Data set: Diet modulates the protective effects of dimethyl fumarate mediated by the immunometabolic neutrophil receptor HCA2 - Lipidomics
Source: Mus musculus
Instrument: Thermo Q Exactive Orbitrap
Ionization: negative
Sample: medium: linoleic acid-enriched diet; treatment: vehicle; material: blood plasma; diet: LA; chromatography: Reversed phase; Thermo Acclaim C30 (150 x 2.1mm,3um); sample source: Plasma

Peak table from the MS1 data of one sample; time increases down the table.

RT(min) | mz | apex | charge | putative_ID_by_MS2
9.05 | 870.548 | 7.3e6 | 1 |
9.05 | 1628.105 | 4.2e6 | 1 |
9.05 | 846.586 | 4.0e6 | 1 |
9.05 | 743.488 | 2.0e6 | 1 | C40H72O10P-
9.05 | 2385.660 | 1.7e6 | 1 |
9.05 | 257.637 | 1.3e6 | - |
9.10 | 859.534 | 3.9e7 | 1 | PI 36:3, C45H81O13P [M-H]-
9.10 | 798.529 | 9.0e6 | 1 |
9.10 | 804.521 | 6.5e6 | 1 |
9.10 | 830.534 | 5.5e6 | 1 |
9.10 | 662.477 | 4.6e6 | - | PE 30:0, C35H70NO8P [M-H]-
9.10 | 749.581 | 2.8e6 | 1 | SM 34:0;O2, C39H81N2O6P [M+HCOO]-
9.10 | 788.523 | 2.2e6 | 1 |
9.10 | 802.661 | 1.9e6 | - |
9.10 | 1574.135 | 1.5e6 | 1 |
9.17 | 1586.135 | 2.8e7 | 1 |
9.17 | 688.492 | 2.3e7 | - |
9.17 | 909.550 | 1.3e7 | 1 | PI 40:6, C49H83O13P [M-H]-
9.17 | 885.549 | 9.8e6 | 1 | PI 38:4, C47H83O13P [M-H]-
9.17 | 2343.686 | 6.6e6 | 1 |
9.17 | 773.537 | 3.8e6 | - | PG 36:2, C42H79O10P [M-H]-
9.17 | 809.518 | 2.4e6 | 1 |
9.23 | 738.509 | 2.1e8 | 1 | PE 36:4, C41H74NO8P [M-H]-
9.23 | 828.576 | 1.9e8 | 1 |
9.23 | 768.556 | 2.6e7 | 1 | C43H80NO8P [M-H]-
9.23 | 822.529 | 1.7e7 | 1 |
9.23 | 1612.150 | 7.5e6 | 1 |
9.23 | 1496.069 | 3.6e6 | 1 |
9.23 | 806.495 | 3.3e6 | 1 |
9.23 | 2369.698 | 2.9e6 | 1 |
9.23 | 1654.125 | 2.5e6 | 1 |
9.30 | 554.515 | 7.7e6 | 1 |
9.30 | 600.521 | 6.4e6 | 1 | C35H70NO6-
9.30 | 1522.084 | 2.7e6 | 1 |
9.30 | 1680.139 | 1.3e6 | 1 |
9.36 | 835.534 | 5.4e7 | 1 |
9.36 | 764.524 | 1.7e7 | 1 |
9.36 | 1619.108 | 2.1e6 | 1 |
9.36 | 1593.093 | 1.9e6 | 1 |
9.36 | 864.576 | 1.4e6 | - |
9.42 | 780.519 | 2.9e6 | 1 |
9.48 | 1555.165 | 3.4e6 | 1 |
9.48 | 865.590 | 2.8e6 | 1 |
9.48 | 1611.139 | 2.5e6 | - |
9.54 | 852.577 | 1.2e8 | 1 | PC 38:5, C46H82NO8P [M+HCOO]-
9.54 | 797.605 | 1.1e8 | 1 |
9.54 | 714.509 | 1.9e7 | 1 | PE 34:2, C39H74NO8P [M-H]-
9.54 | 737.584 | 1.5e7 | 1 |
9.54 | 796.599 | 6.9e6 | - |
9.54 | 1581.180 | 6.7e6 | 1 |
9.54 | 1606.183 | 4.9e6 | 1 |
9.54 | 1550.208 | 2.9e6 | 1 |
9.54 | 1660.153 | 2.7e6 | 1 |
9.54 | 836.581 | 2.6e6 | 1 |
9.54 | 920.564 | 2.6e6 | 1 |
9.59 | 1669.127 | 1.1e7 | 1 |
9.59 | 1693.126 | 6.8e6 | 1 |
9.59 | 1636.151 | 6.4e6 | 1 |
9.59 | 730.540 | 2.2e6 | 1 | C40H78NO8P [M-H]-
9.59 | 1643.110 | 1.3e6 | 1 |
9.59 | 862.597 | 1.3e6 | 1 |
9.59 | 2452.687 | 1.2e6 | 1 |
9.65 | 885.551 | 3.1e8 | 1 |
9.65 | 878.593 | 1.8e7 | 1 | PC 40:6, C48H84NO8P [M+HCOO]-
9.65 | 790.562 | 1.3e7 | 1 |
9.65 | 740.524 | 7.9e6 | 1 | PE 36:3, C41H76NO8P [M-H]-
9.65 | 1772.105 | 6.3e6 | 1 |
9.65 | 953.538 | 5.4e6 | 1 |
9.65 | 1737.114 | 1.5e6 | 1 |
9.72 | 854.590 | 4.2e7 | 1 | PC 38:4, C46H84NO8P [M+HCOO]-
9.72 | 746.514 | 8.6e6 | 1 |
9.72 | 810.566 | 3.8e6 | 1 |
9.72 | 794.570 | 3.3e6 | 1 |
9.79 | 772.530 | 2.3e6 | 1 |
9.79 | 736.551 | 1.3e6 | 1 |
9.83 | 840.577 | 6.3e6 | 1 | PC 37:4, C45H82NO8P [M+HCOO]-
9.83 | 922.580 | 1.8e6 | 1 | C48H86NNaO12P-
9.89 | 861.551 | 3.3e7 | 1 | PI 36:2, C45H83O13P [M-H]-
9.89 | 929.539 | 2.9e6 | 1 | C46H83NaO15P-
9.89 | 810.530 | 1.3e6 | 1 |
9.95 | 709.553 | 6.6e6 | 1 |
10.00 | 764.525 | 8.3e6 | 1 | PE 38:5, C43H76NO8P [M-H]-
10.00 | 848.546 | 1.9e6 | 1 |
10.05 | 786.567 | 1.8e6 | 1 |
10.10 | 816.578 | 2.2e7 | 1 | PC 35:2, C43H82NO8P [M+HCOO]-
10.10 | 812.583 | 1.6e7 | 1 |
10.10 | 756.556 | 2.6e6 | 1 | C42H80NO8P [M-H]-
10.10 | 752.561 | 2.1e6 | 1 |
10.10 | 873.551 | 1.7e6 | 1 | PI 37:3, C46H83O13P [M-H]-
10.10 | 884.564 | 1.7e6 | - |
10.16 | 838.597 | 1.3e7 | 1 |
10.16 | 964.552 | 1.9e6 | 1 |
10.16 | 1600.156 | 1.4e6 | 1 |
10.16 | 1622.173 | 1.2e6 | 1 |
10.21 | 828.577 | 1.4e8 | 1 |
10.21 | 473.400 | 1.8e7 | 1 | C31H53O3-
10.21 | 768.556 | 1.6e7 | 1 | C43H80NO8P [M-H]-
10.21 | 722.514 | 1.0e7 | 1 | C41H74NO7P [M-H]-
10.21 | 896.564 | 6.8e6 | 1 |
10.21 | 1612.152 | 6.3e6 | 1 |
10.21 | 842.592 | 4.0e6 | 1 | PC 37:3, C45H84NO8P [M+HCOO]-
10.21 | 1680.141 | 2.2e6 | 1 |
10.28 | 1662.169 | 6.5e6 | 1 |
10.28 | 748.530 | 4.0e6 | 1 | C43H75NO7P-
10.28 | 774.530 | 3.3e6 | 1 |
10.28 | 794.571 | 2.8e6 | 1 |
10.28 | 1730.156 | 1.8e6 | 1 |
10.34 | 878.593 | 1.7e8 | 1 | PC 40:6, C48H84NO8P [M+HCOO]-
10.34 | 1713.188 | 7.5e6 | - |
10.34 | 946.579 | 7.1e6 | 1 | C50H86NNaO12P-
10.34 | 819.575 | 6.4e6 | 1 |
10.34 | 1688.184 | 2.5e6 | - |
10.34 | 904.607 | 1.9e6 | 1 |
10.34 | 892.608 | 1.8e6 | 1 |
10.39 | 778.561 | 5.8e7 | 1 |
10.39 | 887.565 | 1.4e7 | 1 | PI 38:3, C47H85O13P [M-H]-
10.39 | 775.598 | 1.3e7 | 1 | SM 36:1;O2, C41H83N2O6P [M+HCOO]-
10.39 | 718.540 | 9.7e6 | 1 |
10.39 | 582.511 | 8.5e6 | 1 | C35H68NO5-
10.39 | 911.566 | 6.7e6 | 1 | PI 40:5, C49H85O13P [M-H]-
10.39 | 788.582 | 4.3e6 | 1 |
10.39 | 715.576 | 3.4e6 | 1 |
10.39 | 536.505 | 3.4e6 | - |
10.45 | 1538.136 | 8.0e6 | 1 |
10.45 | 1638.166 | 7.7e6 | 1 |
10.45 | 1588.150 | 2.0e6 | 1 |
10.45 | 1647.144 | 1.9e6 | 1 |
10.45 | 2397.730 | 1.9e6 | 1 |
10.52 | 824.544 | 1.7e7 | 1 |
10.52 | 804.640 | 4.7e6 | 1 |
10.52 | 1452.857 | 3.0e6 | 1 |
10.52 | 2297.706 | 2.1e6 | 1 |
10.52 | 1584.119 | 1.5e6 | 1 |
10.57 | 804.577 | 9.4e8 | 1 |
10.57 | 1564.152 | 1.5e8 | 1 |
10.57 | 744.555 | 1.4e8 | 1 |
10.57 | 2323.720 | 2.5e7 | 1 |
10.57 | 872.564 | 9.7e6 | 1 |
10.57 | 818.592 | 9.0e6 | 1 |
10.57 | 1632.137 | 5.5e6 | 1 |
10.57 | 848.602 | 3.8e6 | 1 |
10.57 | 745.503 | 2.6e6 | 1 |
10.57 | 698.513 | 2.5e6 | - | C39H74NO7P [M-H]-
10.57 | 2391.705 | 2.0e6 | 1 |
10.57 | 1578.164 | 1.9e6 | 1 |
10.57 | 258.308 | 1.4e6 | - |
10.64 | 1590.167 | 2.5e7 | 1 |
10.64 | 2349.734 | 5.9e6 | 1 |
10.64 | 1426.841 | 1.9e6 | 1 |
10.64 | 724.530 | 1.2e6 | 1 | C41H76NO7P [M-H]-
10.70 | 832.598 | 2.2e7 | 1 |
10.70 | 771.575 | 7.0e6 | - |
10.70 | 1658.157 | 2.2e6 | 1 |
10.70 | 740.524 | 1.7e6 | 1 | PE 36:3, C41H76NO8P [M-H]-
10.70 | 844.607 | 1.5e6 | - |
10.75 | 1614.167 | 2.6e7 | 1 |
10.75 | 1618.186 | 2.6e6 | 1 |
10.75 | 2399.750 | 2.6e6 | 1 |
10.75 | 1682.155 | 2.4e6 | 1 |
10.75 | 2373.733 | 2.3e6 | 1 |
10.81 | 1640.184 | 1.5e7 | 1 |
10.81 | 800.546 | 1.0e7 | 1 |
10.81 | 880.607 | 6.7e6 | 1 |
10.81 | 790.540 | 5.7e6 | 1 | PE 40:6, C45H78NO8P [M-H]-
10.81 | 2423.749 | 3.4e6 | 1 |
10.81 | 854.507 | 3.1e6 | 1 |
10.81 | 1478.872 | 2.8e6 | 1 |
10.81 | 2449.764 | 2.7e6 | 1 |
10.81 | 854.524 | 2.4e6 | 1 |
10.81 | 1708.171 | 1.4e6 | 1 |
10.81 | 838.596 | 1.3e6 | 1 |
10.85 | 854.593 | 4.8e8 | 1 | PC 38:4, C46H84NO8P [M+HCOO]-
10.85 | 794.571 | 4.1e7 | 1 |
10.85 | 1664.184 | 3.9e7 | 1 |
10.85 | 868.607 | 4.9e6 | 1 | PC 38:4, C46H84NO8P [M+CH3COO]-
10.85 | 2473.763 | 4.9e6 | 1 |
10.85 | 898.618 | 1.9e6 | 1 |
10.85 | 844.564 | 1.4e6 | 1 |
10.90 | 922.579 | 1.1e7 | 1 | C48H86NNaO12P-
10.90 | 1732.170 | 4.0e6 | 1 |
10.90 | 2541.752 | 1.2e6 | 1 |
11.02 | 2426.766 | 5.2e6 | 1 |
11.02 | 858.610 | 3.8e6 | - |
11.02 | 748.530 | 3.3e6 | 1 | C43H76NO7P [M-H]-
11.02 | 913.580 | 2.2e6 | 1 | PI 40:4, C49H87O13P [M-H]-
11.07 | 887.566 | 5.2e7 | 1 | PI 38:3, C47H85O13P [M-H]-
11.07 | 1642.194 | 1.2e7 | 1 |
11.07 | 1673.158 | 9.3e6 | 1 |
11.07 | 1590.168 | 4.0e6 | 1 |
11.07 | 2458.735 | 2.5e6 | 1 |
11.07 | 2376.753 | 1.6e6 | 1 |
11.12 | 830.593 | 1.1e9 | 1 | PC 36:2, C44H84NO8P [M+HCOO]-
11.12 | 1616.183 | 1.9e8 | 1 |
11.12 | 770.571 | 1.3e8 | 1 |
11.12 | 2401.765 | 3.5e7 | 1 |
11.12 | 716.524 | 1.1e7 | 1 | PE 34:1, C39H76NO8P [M-H]-
11.12 | 844.606 | 1.1e7 | 1 | PC 36:2, C44H84NO8P [M+CH3COO]-
11.12 | 874.617 | 4.3e6 | 1 |
11.12 | 1630.198 | 2.3e6 | 1 |
11.12 | 771.517 | 2.0e6 | 1 |
11.12 | 266.980 | 1.9e6 | - |
11.12 | 1502.116 | 1.7e6 | 1 |
11.12 | 267.092 | 1.6e6 | - |
11.12 | 266.869 | 1.4e6 | 3 |
11.18 | 1684.171 | 7.2e6 | 1 |
11.18 | 584.526 | 2.9e6 | 1 |
11.18 | 820.563 | 2.6e6 | 1 |
11.18 | 2469.748 | 2.4e6 | 1 |
11.18 | 538.520 | 1.3e6 | 1 |
11.24 | 898.579 | 1.3e7 | 1 |
11.24 | 742.539 | 3.6e6 | 1 |
11.30 | 1552.131 | 8.4e6 | 1 |
11.30 | 2337.714 | 1.7e6 | 1 |
11.34 | 766.540 | 6.5e7 | 1 |
11.34 | 834.527 | 2.8e6 | 1 |
11.34 | 1649.158 | 2.8e6 | 1 |
11.34 | 842.592 | 2.1e6 | 1 | C46H85NO10P-
11.34 | 1620.113 | 1.2e6 | 1 |
11.40 | 863.566 | 3.6e7 | 1 |
11.40 | 1466.873 | 2.5e6 | 1 |
11.40 | 931.553 | 2.0e6 | 1 | C46H85NaO15P-
11.46 | 966.567 | 3.1e6 | 1 |
11.46 | 808.551 | 2.5e6 | 1 |
11.46 | 1752.158 | 1.3e6 | 1 |
11.52 | 1034.555 | 1.4e6 | 1 |
11.57 | 840.614 | 2.9e6 | 1 |
11.57 | 1498.899 | 2.6e6 | 1 |
11.62 | 948.595 | 5.6e6 | 1 |
11.62 | 1666.201 | 3.0e6 | 1 |
11.62 | 810.528 | 2.3e6 | 1 |
11.62 | 906.623 | 2.2e6 | 1 | PC 42:6, C50H88NO8P [M+HCOO]-
11.62 | 866.629 | 1.3e6 | 1 |
11.68 | 880.608 | 1.2e8 | 1 |
11.68 | 742.540 | 4.7e7 | 1 |
11.68 | 1692.216 | 1.1e7 | 1 |
11.68 | 1716.216 | 3.5e6 | 1 |
11.68 | 1554.147 | 3.4e6 | 1 |
11.68 | 1642.200 | 3.0e6 | 1 |
11.68 | 1578.146 | 2.2e6 | 1 |
11.68 | 750.545 | 1.7e6 | 1 |
11.68 | 2503.813 | 1.5e6 | 1 |
11.68 | 894.622 | 1.3e6 | 1 |
11.68 | 788.582 | 1.3e6 | 1 |
11.72 | 856.609 | 2.3e8 | 1 | PC 38:3, C46H86NO8P [M+HCOO]-
11.72 | 796.587 | 2.0e7 | 1 | C45H84NO8P [M-H]-
11.72 | 818.593 | 1.8e7 | 1 |
11.72 | 1668.215 | 1.3e7 | 1 |
11.72 | 870.621 | 2.3e6 | 1 | PC 38:3, C46H86NO8P [M+CH3COO]-
11.72 | 1760.202 | 2.2e6 | 1 |
11.72 | 758.571 | 2.0e6 | 1 |
11.72 | 1630.199 | 1.8e6 | 1 |
11.79 | 924.596 | 8.6e6 | 1 |
11.79 | 1736.202 | 2.9e6 | 1 |
11.86 | 774.545 | 7.0e6 | 1 |
11.92 | 764.582 | 3.6e6 | 1 |
11.96 | 790.599 | 9.4e6 | 1 |
11.96 | 992.584 | 3.0e6 | 1 |
11.96 | 730.577 | 1.3e6 | 1 |
12.03 | 868.609 | 5.3e6 | 1 | PC 39:4, C47H86NO8P [M+HCOO]-
12.03 | 1060.572 | 1.5e6 | 1 |
12.17 | 889.584 | 6.2e6 | 1 |
12.17 | 792.557 | 4.4e6 | 1 | PE 40:5, C45H80NO8P [M-H]-
12.23 | 768.557 | 4.3e6 | 1 | PE 38:3, C43H80NO8P [M-H]-
12.23 | 700.531 | 4.1e6 | 1 | C39H76NO7P [M-H]-
12.23 | 776.562 | 3.8e6 | 1 |
12.29 | 980.584 | 1.3e6 | 1 |
12.33 | 844.610 | 2.6e7 | 1 | PC 37:2, C45H86NO8P [M+HCOO]-
12.33 | 840.615 | 6.0e6 | 1 | C46H86NO7P [M+HCOO]-
12.33 | 912.597 | 2.3e6 | 1 | C47H88NNaO12P-
12.33 | 784.588 | 2.3e6 | 1 |
12.33 | 950.613 | 1.7e6 | 1 |
12.33 | 726.546 | 1.4e6 | 1 | C41H77NO7P-
12.39 | 882.624 | 1.7e7 | 1 |
12.39 | 750.546 | 1.5e7 | 1 | C43H78NO7P [M-H]-
12.39 | 1656.218 | 1.5e6 | 1 |
12.45 | 856.609 | 1.3e8 | 1 | PC 38:3, C46H86NO8P [M+HCOO]-
12.45 | 1480.891 | 8.0e7 | 1 |
12.45 | 796.587 | 1.1e7 | 1 | C45H84NO8P [M-H]-
12.45 | 924.596 | 7.9e6 | 1 | C48H88NNaO12P-
12.45 | 1668.217 | 4.8e6 | 1 |
12.45 | 802.562 | 4.6e6 | 1 |
12.45 | 1481.391 | 4.1e6 | 1 |
12.45 | 1548.876 | 3.2e6 | 1 |
12.45 | 2292.489 | 2.9e6 | 1 |
12.45 | 1575.054 | 2.1e6 | 2 |
12.45 | 1168.750 | 1.7e6 | 2 |
12.45 | 870.623 | 1.7e6 | 1 | PC 38:3, C46H86NO8P [M+CH3COO]-
12.45 | 1736.204 | 1.6e6 | 1 |
12.45 | 1887.194 | 1.4e6 | 1 |
12.45 | 1515.384 | 1.2e6 | 2 |
12.52 | 915.599 | 1.8e6 | 1 | PI 40:3, C49H89O13P [M-H]-
12.52 | 1464.895 | 1.6e6 | 1 |
12.59 | 897.633 | 1.3e6 | - |
12.65 | 829.646 | 1.1e7 | 1 | SM 40:2;O2, C45H89N2O6P [M+HCOO]-
12.65 | 769.623 | 1.7e6 | 1 |
12.70 | 1454.874 | 3.0e7 | 1 |
12.70 | 806.593 | 2.3e7 | 1 |
12.70 | 803.629 | 5.1e6 | 1 | SM 38:1;O2, C43H87N2O6P [M+HCOO]-
12.70 | 746.572 | 2.9e6 | 1 |
12.70 | 816.615 | 2.3e6 | 1 |
12.70 | 1645.217 | 2.0e6 | - |
12.70 | 2242.472 | 1.7e6 | 1 |
12.75 | 859.626 | 9.0e6 | 1 |
12.75 | 1646.228 | 3.9e6 | 1 |
12.75 | 1594.198 | 3.2e6 | 1 |
12.75 | 1537.545 | 2.0e6 | 2 |
12.75 | 1143.744 | 1.9e6 | 2 |
12.75 | 1931.849 | 1.5e6 | 2 |
12.75 | 2326.146 | 1.3e6 | - |
12.82 | 832.609 | 7.6e8 | 1 |
12.82 | 1620.215 | 1.0e8 | 1 |
12.82 | 772.587 | 8.3e7 | 1 | C43H84NO8P [M-H]-
12.82 | 2407.813 | 1.6e7 | 1 |
12.82 | 846.622 | 7.9e6 | 1 |
12.82 | 726.546 | 4.1e6 | 1 | C41H78NO7P [M-H]-
12.82 | 2475.798 | 2.8e6 | 1 |
12.82 | 876.634 | 2.8e6 | 1 |
12.82 | 2434.830 | 1.4e6 | 1 |
12.89 | 900.596 | 1.7e7 | 1 |
12.89 | 1688.203 | 8.1e6 | 1 |
12.89 | 752.562 | 2.9e6 | 1 |
12.89 | 832.674 | 2.4e6 | 1 |
12.89 | 822.581 | 2.3e6 | 1 |
12.89 | 832.503 | 1.7e6 | - |
12.94 | 855.660 | 2.7e7 | 1 | SM 42:3;O2, C47H91N2O6P [M+HCOO]-
12.94 | 1643.269 | 5.4e6 | 1 |
12.94 | 768.557 | 4.0e6 | 1 | C43H80NO8P [M-H]-
12.94 | 795.639 | 3.2e6 | 1 |
12.94 | 2430.863 | 1.5e6 | 1 |
13.04 | 1756.190 | 2.4e6 | 1 |
13.04 | 923.649 | 1.5e6 | 1 | C49H93N2NaO10P-
13.04 | 572.432 | 1.2e6 | 1 |
13.08 | 968.583 | 4.0e6 | 1 |
13.15 | 1036.572 | 1.6e6 | 1 |
13.20 | 858.624 | 3.4e7 | 1 | PC 38:2, C46H88NO8P [M+HCOO]-
13.20 | 826.644 | 3.6e6 | 1 |
13.20 | 1482.903 | 2.6e6 | 1 |
13.20 | 780.637 | 2.2e6 | 1 | C46H86NO8-
13.20 | 1480.890 | 1.5e6 | 1 |
13.26 | 829.647 | 6.4e6 | 1 | SM 40:2;O2, C45H89N2O6P [M+HCOO]-
13.26 | 926.613 | 4.1e6 | 1 | C48H90NNaO12P-
13.26 | 882.624 | 3.8e6 | 1 |
13.26 | 776.562 | 2.7e6 | 1 | C45H80NO7P [M-H]-
13.26 | 798.604 | 2.5e6 | 1 | C45H86NO8P [M-H]-
13.26 | 728.562 | 1.9e6 | 1 |
13.26 | 994.601 | 1.7e6 | 1 |
13.32 | 800.629 | 4.0e6 | 1 |
13.32 | 754.622 | 2.9e6 | 1 | C44H84NO8-
13.38 | 744.557 | 9.9e6 | 1 |
13.38 | 812.545 | 1.7e6 | 1 |
13.43 | 1468.892 | 1.8e6 | 1 |
13.53 | 852.660 | 4.2e6 | 1 | C49H90NO10-
13.53 | 806.654 | 1.8e6 | 1 | C48H89NO8 [M-H]-
13.53 | 786.569 | 1.3e6 | 1 |
13.77 | 911.651 | 1.5e6 | 1 |
13.83 | 1468.894 | 1.9e7 | 1 |
13.83 | 843.667 | 9.3e6 | 1 | SM 41:2;O2, C46H91N2O6P [M+HCOO]-
13.83 | 1536.880 | 2.5e6 | 1 |
13.83 | 826.645 | 2.4e6 | 1 |
13.83 | 780.639 | 1.5e6 | 1 | C46H87NO8 [M-H]-
13.87 | 842.676 | 1.1e7 | - |
13.87 | 888.682 | 6.7e6 | 1 |
13.87 | 610.580 | 1.9e6 | 1 |
13.87 | 956.669 | 1.2e6 | 1 |
13.99 | 778.579 | 1.6e6 | 1 | C45H81NO7P-
14.10 | 816.660 | 3.4e6 | - |
14.10 | 817.651 | 1.9e6 | 1 | SM 39:1;O2, C44H89N2O6P [M+HCOO]-
14.10 | 862.666 | 1.8e6 | 1 |
14.20 | 846.626 | 1.1e7 | 1 | PC 37:1, C45H88NO8P [M+HCOO]-
14.20 | 884.642 | 3.7e6 | 1 |
14.20 | 802.579 | 1.9e6 | 1 | C47H82NO7P [M-H]-
14.20 | 914.614 | 1.7e6 | 1 |
14.28 | 840.661 | 2.5e6 | 1 |
14.32 | 872.687 | 5.9e6 | 1 |
14.32 | 826.681 | 3.9e6 | 1 |
14.41 | 529.464 | 1.5e7 | 1 |
14.41 | 780.594 | 1.7e6 | 1 |
14.53 | 843.663 | 4.8e6 | 1 | SM 41:2;O2, C46H91N2O6P [M+HCOO]-
14.53 | 846.670 | 4.3e6 | 1 |
14.53 | 800.664 | 3.4e6 | 1 |
14.53 | 814.644 | 2.0e6 | 1 |
14.53 | 754.578 | 1.4e6 | 1 | C43H82NO7P [M-H]-
14.53 | 768.638 | 1.2e6 | 1 | C45H87NO8 [M-H]-
14.58 | 728.562 | 7.6e6 | 1 |
14.58 | 796.550 | 1.7e6 | 1 |
14.63 | 804.593 | 1.9e6 | 1 | C47H84NO7P [M-H]-
14.63 | 818.630 | 1.6e6 | 1 |
14.69 | 1129.626 | 2.0e6 | 1 |
14.69 | 1197.613 | 1.3e6 | 1 |
14.73 | 993.651 | 6.1e6 | 1 |
14.73 | 778.576 | 3.5e6 | 1 | C45H82NO7P [M-H]-
14.73 | 1061.639 | 3.0e6 | 1 |
14.73 | 868.644 | 1.8e6 | 1 |
14.73 | 1874.310 | 1.4e6 | 1 |
14.79 | 857.676 | 2.8e8 | 1 | SM 42:2;O2, C47H93N2O6P [M+HCOO]-
14.79 | 797.653 | 3.6e7 | 1 |
14.79 | 925.663 | 2.5e7 | 1 | C49H95N2NaO10P-
14.79 | 1670.351 | 2.0e7 | 1 |
14.79 | 1738.337 | 7.2e6 | 1 |
14.79 | 1806.324 | 3.1e6 | 1 |
